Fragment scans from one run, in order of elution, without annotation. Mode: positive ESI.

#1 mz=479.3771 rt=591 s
strong (>30%): 477.3508 477.3183 477.2457 476.9719 413.2740 166.9648 163.0357 129.9870 129.1058 122.9510

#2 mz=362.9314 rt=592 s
strong (>30%): 255.2937 226.9562 158.9655 150.1307 111.1132 100.1113
medium (5-30%): 290.6897 228.9679 149.1326 90.9775

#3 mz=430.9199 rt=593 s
strong (>30%): 226.9487 158.9647
medium (5-30%): 429.3354 290.2318 227.9602 191.1121 177.0948 163.1122 139.0761 136.0904

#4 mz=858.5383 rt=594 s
strong (>30%): 723.5664 722.5641 466.5388 184.0732
medium (5-30%): 806.6052 790.5978 771.5216 724.5878 467.5468 413.2737

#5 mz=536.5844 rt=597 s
strong (>30%): 536.5878
medium (5-30%): 523.8109 469.3841 406.8219 268.3021 266.9737 230.9254 226.9481 197.9766 158.9643

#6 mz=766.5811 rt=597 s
strong (>30%): 766.5756 707.4987 184.0762
medium (5-30%): 764.5757 709.5215 466.5425 362.9326 226.9495 200.9526 164.0155

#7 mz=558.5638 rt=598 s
strong (>30%): 558.5641 449.3532 312.8903 261.1878 226.9585 200.9487 200.9223 158.9679 150.1283 135.0083

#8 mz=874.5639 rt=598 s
strong (>30%): 872.7011 807.5753 806.5756 748.4916 704.7827 337.1100 226.9552 158.9600
medium (5-30%): 808.5858 294.9410

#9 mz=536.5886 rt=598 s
strong (>30%): 536.5834
medium (5-30%): 524.4579 403.2132 265.9633 264.2718 254.2898 226.9504 200.9505 158.9625 136.0509

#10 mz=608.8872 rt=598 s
strong (>30%): 200.9529 158.9650
medium (5-30%): 407.8542 404.0289 403.8409 270.9856 268.9446 265.9601 226.9514 135.0037

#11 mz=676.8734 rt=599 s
strong (>30%): 200.9536 184.0746
medium (5-30%): 541.3783 463.8115 404.9189 336.9351 276.9308 226.9538 219.0996 216.9268

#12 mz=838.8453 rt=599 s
strong (>30%): 430.9224 362.9325 294.9422 226.9555
medium (5-30%): 771.5150 770.5234 768.5961 678.7737 630.5742 566.8895

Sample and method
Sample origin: Homo sapiens
MS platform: maXis
This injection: clinical group: cystic fibrosis; extract: ethyl acetate then methanol; method: Bruker maXis qTOF, positive mode, LC-MS/MS; material: sputum
Project: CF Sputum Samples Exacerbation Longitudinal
